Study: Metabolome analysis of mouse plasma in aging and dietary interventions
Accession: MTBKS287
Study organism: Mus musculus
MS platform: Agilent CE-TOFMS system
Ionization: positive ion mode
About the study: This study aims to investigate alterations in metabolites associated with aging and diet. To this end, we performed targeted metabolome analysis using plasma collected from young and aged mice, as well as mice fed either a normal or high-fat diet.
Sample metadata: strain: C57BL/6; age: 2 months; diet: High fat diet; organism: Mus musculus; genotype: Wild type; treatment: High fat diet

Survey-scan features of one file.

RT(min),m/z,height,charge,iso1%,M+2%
45.09,84.963,2.6e3,-,-,-
45.12,67.219,3.0e3,-,-,-
45.14,66.206,9.7e3,-,-,-
45.14,135.002,5.3e3,-,-,-
45.15,162.995,4.0e3,-,-,-
45.15,83.149,3.0e3,-,-,-
45.16,66.945,3.3e3,-,-,-
45.19,66.248,8.1e3,-,-,-
45.19,66.766,3.9e3,-,-,-
45.21,67.162,3.7e3,-,-,-
45.22,130.051,4.9e3,-,-,-
45.22,297.239,2.7e3,-,-,-
45.22,152.041,2.7e3,-,-,-
45.24,117.010,3.1e3,-,-,-
45.24,64.980,2.7e3,-,-,-
45.31,67.285,2.7e3,-,-,-
45.32,107.073,4.2e3,-,-,-
45.36,87.080,2.6e3,-,-,-
45.38,66.653,4.3e3,-,-,-
45.38,162.991,3.5e3,-,-,-
45.39,66.606,4.6e3,-,-,-
45.41,151.089,4.5e3,-,-,-
45.44,267.228,2.6e3,-,-,-
45.45,135.002,6.3e3,-,-,-
45.46,425.213,6.6e3,-,-,-
45.46,116.986,5.7e3,-,-,-
45.46,84.961,2.8e3,-,-,-
45.47,93.053,6.6e3,1,10,-
45.47,165.059,3.8e3,-,-,-
45.48,66.230,8.9e3,-,-,-
45.48,182.033,3.3e3,-,-,-
45.48,117.010,2.9e3,-,-,-
45.51,68.022,4.0e3,-,-,-
45.52,66.310,6.6e3,-,-,-
45.53,66.024,8.7e3,-,-,-
45.53,67.026,3.3e3,-,-,-
45.56,66.408,5.8e3,-,-,-
45.57,64.979,2.6e3,-,-,-
45.58,66.253,7.7e3,-,-,-
45.59,66.973,3.3e3,-,-,-
45.61,66.898,3.5e3,-,-,-
45.61,67.304,2.7e3,-,-,-
45.62,297.239,2.7e3,-,-,-
45.64,66.766,3.7e3,-,-,-
45.64,67.337,2.6e3,-,-,-
45.65,66.728,3.8e3,-,-,-
45.65,107.069,3.8e3,-,-,-
45.65,385.298,2.5e3,-,-,-
45.66,66.738,4.0e3,-,-,-
45.69,66.029,8.8e3,-,-,-
45.71,66.503,5.1e3,-,-,-
45.74,66.371,6.4e3,-,-,-
45.74,251.018,3.1e3,-,-,-
45.75,385.291,2.5e3,-,-,-
45.76,331.024,4.4e3,-,-,-
45.76,251.067,2.8e3,-,-,-
45.77,116.997,4.7e3,-,-,-
45.77,233.006,4.5e3,-,-,-
45.77,313.016,3.6e3,-,-,-
45.77,64.019,3.3e3,-,-,-
45.78,107.073,3.8e3,-,-,-
45.78,64.980,2.8e3,-,-,-
45.81,68.020,4.1e3,-,-,-
45.81,165.059,3.1e3,-,-,-
45.82,425.220,5.7e3,-,-,-
45.85,66.310,6.9e3,-,-,-
45.85,107.069,3.8e3,-,-,-
45.85,67.025,3.2e3,-,-,-
45.85,457.353,2.9e3,-,-,-
45.86,66.724,3.9e3,-,-,-
45.91,66.611,4.6e3,-,-,-
45.91,151.089,4.0e3,-,-,-
45.91,68.023,3.8e3,-,-,-
45.91,162.996,3.6e3,-,-,-
45.91,67.342,2.6e3,-,-,-
45.94,134.997,4.7e3,-,-,-
45.94,64.960,2.7e3,-,-,-
45.95,297.245,2.6e3,-,-,-
45.96,66.921,3.3e3,-,-,-
45.97,66.785,4.0e3,-,-,-
45.98,66.029,8.9e3,-,-,-
45.99,66.879,3.5e3,-,-,-
46.02,64.020,3.2e3,-,-,-
46.02,84.962,2.6e3,-,-,-
46.03,116.986,4.6e3,-,-,-
46.03,151.095,3.5e3,-,-,-
46.04,162.991,4.3e3,-,-,-
46.05,165.063,3.8e3,-,-,-
46.07,97.171,5.1e3,-,-,-
46.08,68.998,5.9e3,-,-,-
46.08,385.292,2.5e3,-,-,-
46.09,66.898,3.5e3,-,-,-
46.09,297.239,2.8e3,-,-,-
46.11,65.968,9.2e3,-,-,-
46.11,162.996,3.5e3,-,-,-
46.15,66.955,3.1e3,-,-,-
46.21,66.761,4.0e3,-,-,-
46.21,165.063,3.5e3,-,-,-
46.22,68.023,3.8e3,-,-,-
46.24,66.625,4.6e3,-,-,-
